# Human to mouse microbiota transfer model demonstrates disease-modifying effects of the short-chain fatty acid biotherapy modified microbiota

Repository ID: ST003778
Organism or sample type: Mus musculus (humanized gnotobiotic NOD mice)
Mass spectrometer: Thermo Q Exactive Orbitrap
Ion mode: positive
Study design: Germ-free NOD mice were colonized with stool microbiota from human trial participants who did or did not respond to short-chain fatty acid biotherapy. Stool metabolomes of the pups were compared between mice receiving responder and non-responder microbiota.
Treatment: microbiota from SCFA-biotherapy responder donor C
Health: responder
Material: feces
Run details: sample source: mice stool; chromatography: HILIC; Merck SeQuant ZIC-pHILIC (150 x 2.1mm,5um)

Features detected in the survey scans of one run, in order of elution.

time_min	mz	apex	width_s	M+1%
5.30	177.0552	9.7e5	57	-
5.30	327.1363	9.3e5	41	-
5.31	295.1656	5.2e6	24	-
5.31	188.1287	3.9e6	41	-
5.31	171.1132	2.5e6	86	-
5.31	266.1386	1.8e6	28	-
5.31	217.1075	1.4e6	50	-
5.31	391.1530	1.2e6	27	-
5.31	247.1544	1.2e6	45	-
5.31	379.1514	1.2e6	31	-
5.31	313.1397	1.2e6	7	-
5.33	334.1282	2.0e6	49	-
5.33	309.1594	1.8e6	46	-
5.33	301.1767	1.5e6	21	-
5.33	293.1501	1.4e6	31	-
5.33	348.1449	1.2e6	36	-
5.33	329.1711	1.2e6	26	-
5.33	248.1860	9.5e5	16	-
5.33	295.0817	9.4e5	9	-
5.33	227.1393	9.3e5	74	-
5.34	453.2354	2.4e6	65	-
5.34	339.1554	1.6e6	40	-
5.34	337.1401	1.6e6	38	-
5.34	299.1726	1.6e6	16	-
5.34	401.1419	9.4e5	8	-
5.36	297.1815	3.5e6	28	-
5.36	327.1544	2.7e6	40	-
5.36	263.1028	1.7e6	21	-
5.36	319.1290	1.5e6	34	-
5.36	304.1184	1.2e6	47	-
5.36	310.1646	1.1e6	91	-
5.38	206.0841	1.5e6	34	-
5.38	345.1450	1.1e6	34	-
5.38	338.1599	1.0e6	22	-
5.39	424.3662	1.6e6	49	-
5.39	302.1235	1.2e6	98	-
5.41	246.1704	5.3e6	61	-
5.41	271.1907	3.2e6	57	-
5.41	133.1015	1.8e6	37	-
5.41	311.1833	1.3e6	41	-
5.42	228.1598	1.4e6	49	-
5.42	401.3414	9.6e5	31	-
5.44	423.3627	4.4e6	49	-
5.44	471.3477	4.0e6	50	-
5.44	459.3827	3.9e6	41	30
5.44	291.1340	9.8e5	78	-
5.45	223.1697	3.6e6	36	-
5.45	440.3608	1.9e6	47	-
5.47	322.1429	1.4e6	9	-
5.47	217.1571	1.2e6	28	-
5.48	475.3777	2.1e6	53	-
5.48	255.1547	9.6e5	10	-
5.48	482.3993	9.4e5	36	-
5.54	138.0916	3.5e6	82	-
5.54	508.4013	3.3e6	46	33
5.54	472.3507	1.7e6	27	-
5.54	241.1802	1.0e6	32	-
5.54	212.1497	9.4e5	15	-
5.56	476.4107	1.5e6	25	-
5.56	488.3745	1.4e6	45	-
5.60	254.1838	1.9e6	31	-
5.60	331.1301	1.0e6	6	-
5.62	435.2246	1.0e6	21	-
5.62	421.3465	9.3e5	36	-
5.65	271.1536	9.7e5	5	-
5.68	284.1259	1.5e6	20	-
5.68	180.1024	9.8e5	67	-
5.69	234.1340	1.4e6	46	-
5.69	283.1660	1.1e6	46	-
5.69	251.1264	1.1e6	68	-
5.71	317.1142	1.4e6	63	-
5.71	624.4478	1.0e6	29	-
5.72	301.1393	1.1e6	43	-
5.72	255.1548	1.1e6	11	-
5.72	492.4067	9.8e5	41	-
5.75	351.1682	1.1e6	7	-
5.75	246.0977	9.4e5	88	-
5.77	227.1283	1.6e6	49	-
5.80	324.1071	1.2e6	6	-
5.82	262.1654	2.6e6	60	-
5.83	443.3804	1.4e6	51	-
5.85	474.3663	2.3e6	50	-
5.85	456.3563	2.1e6	41	-
5.85	367.2097	9.5e5	11	-
5.86	379.2110	1.1e6	15	-
5.86	379.1512	1.1e6	45	-
5.88	362.2540	1.5e6	23	-
5.89	265.0974	1.7e6	58	-
5.89	426.1959	9.6e5	11	-
5.91	231.1707	2.1e6	11	-
5.91	316.1391	1.5e6	50	-
5.91	364.1875	1.2e6	14	-
5.92	240.1236	4.7e6	83	-
5.92	325.1545	1.9e6	29	-
5.92	256.1760	1.8e6	7	-
5.92	171.0656	1.5e6	22	-
5.92	348.1083	1.1e6	21	-
5.92	314.1594	1.1e6	43	-
5.92	387.1560	1.1e6	10	-
5.92	307.1657	1.0e6	11	-
5.92	416.1715	1.0e6	19	-
5.92	542.2720	9.8e5	14	-
5.92	331.1294	9.6e5	26	-
5.94	241.0706	3.5e6	36	-
5.94	306.1338	2.9e6	18	-
5.94	296.1128	2.8e6	81	-
5.94	270.1337	1.9e6	42	-
5.94	320.1126	1.6e6	34	-
5.94	204.1236	1.6e6	44	-
5.94	437.3418	1.5e6	50	-
5.94	212.1284	1.1e6	25	-
5.94	319.1658	1.0e6	25	-
5.94	350.1567	9.9e5	21	-
5.94	332.1496	9.8e5	25	-
5.94	393.1669	9.4e5	21	-
5.95	365.1450	1.8e6	65	-
5.95	308.1490	1.7e6	15	-
5.95	335.1252	1.3e6	24	-
5.95	228.0692	1.1e6	50	-
5.95	345.1450	1.0e6	25	-
5.95	290.1386	9.8e5	35	-
5.95	406.1501	9.7e5	9	-
5.97	336.1429	2.8e6	15	-
5.97	281.1499	2.3e6	65	-
5.97	260.1135	2.0e6	51	-
5.97	228.0871	1.8e6	119	-
5.97	326.1231	1.7e6	54	-
5.97	242.1141	1.7e6	55	-
5.97	328.1388	1.3e6	36	-
5.97	378.1555	1.3e6	13	-
5.97	306.0974	1.2e6	81	-
5.97	185.1291	1.0e6	12	-
5.97	284.1489	1.0e6	80	-
5.98	273.0747	3.7e6	26	-
5.98	256.1183	3.5e6	93	-
5.98	266.1023	3.4e6	67	-
5.98	196.0974	3.2e6	66	-
5.98	324.1432	3.1e6	35	-
5.98	380.1338	2.9e6	28	-
5.98	222.0767	2.9e6	63	-
5.98	182.0816	2.8e6	88	-
5.98	210.0767	2.3e6	65	-
5.98	294.1325	2.3e6	37	-
5.98	362.1237	2.0e6	28	-
5.98	326.1592	2.0e6	56	-
5.98	224.1034	2.0e6	52	-
5.98	303.1347	1.9e6	33	-
5.98	350.1228	1.8e6	47	-
5.98	148.0971	1.7e6	13	-
5.98	140.0709	1.5e6	72	-
5.98	376.1404	1.4e6	20	-
5.98	264.0869	1.3e6	53	-
5.98	144.0659	1.3e6	22	-
5.98	394.1494	1.3e6	15	-
5.98	168.0660	1.2e6	73	-
5.98	420.1651	1.2e6	7	-
5.98	167.1071	1.1e6	19	-
5.98	329.1143	1.1e6	21	-
5.98	144.1022	1.1e6	21	-
5.98	396.1290	1.1e6	20	-
5.98	346.1284	1.0e6	14	-
5.98	218.0823	9.4e5	21	-
6.00	400.1390	4.8e6	18	21
6.00	231.1342	3.1e6	22	-
6.00	292.1177	2.9e6	69	-
6.00	310.0911	2.7e6	28	-
6.00	322.1279	2.6e6	38	-
6.00	273.1245	2.5e6	10	-
6.00	280.1175	2.4e6	81	-
6.00	203.1395	2.4e6	79	-
6.00	240.0873	2.2e6	55	-
6.00	184.0974	2.2e6	52	-
6.00	229.1552	2.1e6	74	-
6.00	325.0919	2.0e6	24	-
6.00	130.0865	2.0e6	59	-
6.00	312.1434	1.9e6	25	-
6.00	262.1075	1.8e6	39	-
6.00	264.1232	1.5e6	29	-
6.00	368.1335	1.4e6	36	-
6.00	378.1182	1.4e6	27	-
6.00	212.1497	1.3e6	8	-
6.00	332.1132	1.2e6	34	-
6.00	301.1192	1.2e6	45	-
6.00	230.1390	1.2e6	74	-
6.00	257.1138	1.1e6	31	-
6.00	258.0796	1.1e6	85	-
6.00	355.1506	1.0e6	38	-
6.00	318.1337	1.0e6	24	-
6.00	250.1293	1.0e6	25	-
6.00	207.1133	9.4e5	37	-
6.01	214.1080	2.7e6	93	-
6.01	314.1233	1.9e6	37	-
6.01	254.1143	1.8e6	22	-
6.01	354.1545	1.7e6	35	-
6.01	271.1659	1.5e6	15	-
6.01	258.0976	1.5e6	19	-
6.01	154.0866	1.5e6	40	-
6.01	293.1134	1.4e6	25	-
6.01	186.1131	1.4e6	33	-
6.01	166.0867	1.3e6	31	-
